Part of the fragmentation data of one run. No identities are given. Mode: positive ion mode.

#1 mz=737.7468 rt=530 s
> 70 %	737.746
10–30 %	88.114 632.630
≤ 10 %	184.073 264.269 282.284 602.630 614.618 620.636 630.606 650.639 702.580 735.397

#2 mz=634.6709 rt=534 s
> 70 %	265.272
30–70 %	264.268 266.275 616.628
10–30 %	282.279 283.282
≤ 10 %	252.269 253.272 254.274 268.299 284.284 604.630 632.617

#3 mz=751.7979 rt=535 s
> 70 %	634.638
30–70 %	102.129 632.631 652.648
10–30 %	264.268 265.273 633.635 650.641 734.662
≤ 10 %	88.113 101.108 266.276 282.280 604.624 614.623 615.634 616.629 651.644

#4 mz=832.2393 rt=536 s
> 70 %	832.238
30–70 %	184.073
10–30 %	355.069 691.644
≤ 10 %	124.999 185.076 186.079 221.083 266.999 281.054 341.016 369.351 415.031 429.084 503.106 670.629 689.645 690.642

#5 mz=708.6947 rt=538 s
> 70 %	708.695
30–70 %	603.534
10–30 %	59.063 407.314 409.332 411.347
≤ 10 %	263.236 264.271 435.351 575.500 589.513 629.530 630.530 631.533 632.637 650.639 673.610 691.595

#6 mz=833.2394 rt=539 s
> 70 %	833.238
10–30 %	355.068 356.070
≤ 10 %	184.073 221.084 222.085 281.050 282.050 341.018 342.016 415.034 416.037 429.085 430.090 503.104 504.107 578.123 816.213

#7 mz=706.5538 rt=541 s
> 70 %	629.526
30–70 %	184.073
10–30 %	689.719
≤ 10 %	147.117 185.073 186.079 611.518 671.578 688.647 688.703 689.524 689.655

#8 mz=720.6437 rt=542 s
> 70 %	184.073 685.606
10–30 %	337.270 423.380 579.531 703.615
≤ 10 %	330.169 395.346 421.369 520.515 603.541 605.559 703.707

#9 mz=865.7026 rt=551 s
> 70 %	865.710
10–30 %	806.642 807.569 830.733
≤ 10 %	184.072 262.050 548.466 550.498 551.504 573.500 574.495 575.493 576.501 578.513 592.501 682.647 806.585 848.741

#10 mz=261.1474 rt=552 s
> 70 %	98.976
30–70 %	141.035 159.000 160.038
10–30 %	54.990 99.978 99.984 141.003 159.034 160.011 201.072
≤ 10 %	139.997 140.007 159.996

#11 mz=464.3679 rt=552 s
> 70 %	464.373
30–70 %	74.098
10–30 %	431.072 447.101
≤ 10 %	57.078 88.110 149.018 343.006 447.120 447.136

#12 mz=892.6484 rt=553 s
> 70 %	796.633
30–70 %	857.749
10–30 %	577.519 603.529 834.592 875.776
≤ 10 %	184.072 197.083 574.502 575.487 575.507 593.513 601.518 623.498 709.603 827.645 827.663 875.730

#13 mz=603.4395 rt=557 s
> 70 %	603.439
10–30 %	197.081
≤ 10 %	121.104 135.122 147.114 163.153 173.129 181.087 215.179 217.191 221.086 237.114 262.250 263.126 353.331 427.273 571.403 585.575

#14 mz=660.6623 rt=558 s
> 70 %	660.658
10–30 %	264.269
≤ 10 %	163.149 197.081 198.082 252.263 282.280 292.300 310.321 387.369 396.424 450.437 510.386 628.471 630.653 630.672 642.499 642.653

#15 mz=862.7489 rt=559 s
> 70 %	862.740
30–70 %	589.481
10–30 %	575.497 591.495 845.720
≤ 10 %	184.074 547.472 549.485 551.499 563.463 565.478 573.488 577.516 577.535 617.506 761.579 804.700 827.716

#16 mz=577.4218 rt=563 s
> 70 %	577.424
30–70 %	197.082
≤ 10 %	149.134 151.075 154.062 163.144 177.165 189.163 203.181 231.209 237.113 263.134 327.299 481.328 495.349 531.418 545.402 559.417

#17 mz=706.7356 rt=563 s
> 70 %	184.073 706.727
30–70 %	88.113
10–30 %	426.401 629.545 671.624 688.683 689.665 689.696
≤ 10 %	124.995 167.106 185.077 186.082 292.301 337.289 688.622 689.545 689.725

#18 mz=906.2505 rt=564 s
> 70 %	906.253
10–30 %	355.070 429.088
≤ 10 %	184.072 221.085 267.005 281.051 295.105 341.018 400.984 415.039 503.106 651.160 819.612 848.707 871.740 872.742 889.237

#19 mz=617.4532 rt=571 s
> 70 %	617.454
30–70 %	197.080
≤ 10 %	119.090 133.100 147.126 154.061 169.084 177.163 217.194 219.097 237.114 255.212 303.165 371.224 507.335 585.431 599.436 600.356

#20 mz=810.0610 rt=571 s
> 70 %	184.074
10–30 %	626.576 750.560 794.617
≤ 10 %	88.112 125.003 267.268 550.475 577.512 578.507 625.505 625.524 626.606 627.512 627.533 750.603 751.509 810.055

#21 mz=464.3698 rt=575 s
> 70 %	74.098 464.372
10–30 %	342.018 431.103 447.121
≤ 10 %	84.084 88.112 149.029 171.141 253.959 343.012 343.029

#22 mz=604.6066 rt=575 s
> 70 %	604.601
30–70 %	264.269
10–30 %	586.590
≤ 10 %	88.113 149.135 197.080 198.084 214.252 227.124 252.270 263.113 266.250 282.281 340.357 364.353 441.317 574.586 586.441

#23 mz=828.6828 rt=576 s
> 70 %	828.683
10–30 %	211.095 645.483 769.473
≤ 10 %	184.072 197.082 531.435 599.505 600.505 613.568 623.497 741.511 769.587 795.643 811.651 811.676

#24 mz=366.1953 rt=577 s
> 70 %	279.094
30–70 %	88.115
10–30 %	201.043
≤ 10 %	223.113 279.118 306.185 349.288

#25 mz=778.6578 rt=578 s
> 70 %	743.619 778.662
10–30 %	221.048 473.328 507.440 761.632
≤ 10 %	184.073 237.041 461.293 479.407 481.429 505.426 521.457 522.514 547.469 575.501 637.521 725.607

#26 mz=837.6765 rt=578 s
> 70 %	837.675
10–30 %	654.612 778.603
≤ 10 %	652.537 835.015

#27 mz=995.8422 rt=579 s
> 70 %	995.845
10–30 %	184.074
≤ 10 %	649.503 650.514 685.558 711.584 739.606 935.647 978.733

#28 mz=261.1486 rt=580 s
> 70 %	98.975
30–70 %	141.005 201.060
10–30 %	99.978 140.007 158.996 159.029 160.002 160.037 201.028 202.106 242.979
≤ 10 %	82.999 119.083 135.085 141.038 160.026 200.063

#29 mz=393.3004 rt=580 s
> 70 %	149.023 150.026
30–70 %	151.027
10–30 %	167.036 168.037 281.163
≤ 10 %	71.088 88.115 113.134 114.137 121.031 169.039 262.154 263.150 279.161 315.924 333.038 333.142

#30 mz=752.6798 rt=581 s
> 70 %	752.686
10–30 %	361.271 392.289 479.410 481.430 507.439 509.454 611.534 717.661 734.734
≤ 10 %	338.343 389.304 493.420 495.444 521.451 523.471 577.515 716.719

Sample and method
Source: Mus musculus
Health: diabetic
Material: kidney
Enos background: +/+
Genotype: db/db
Title: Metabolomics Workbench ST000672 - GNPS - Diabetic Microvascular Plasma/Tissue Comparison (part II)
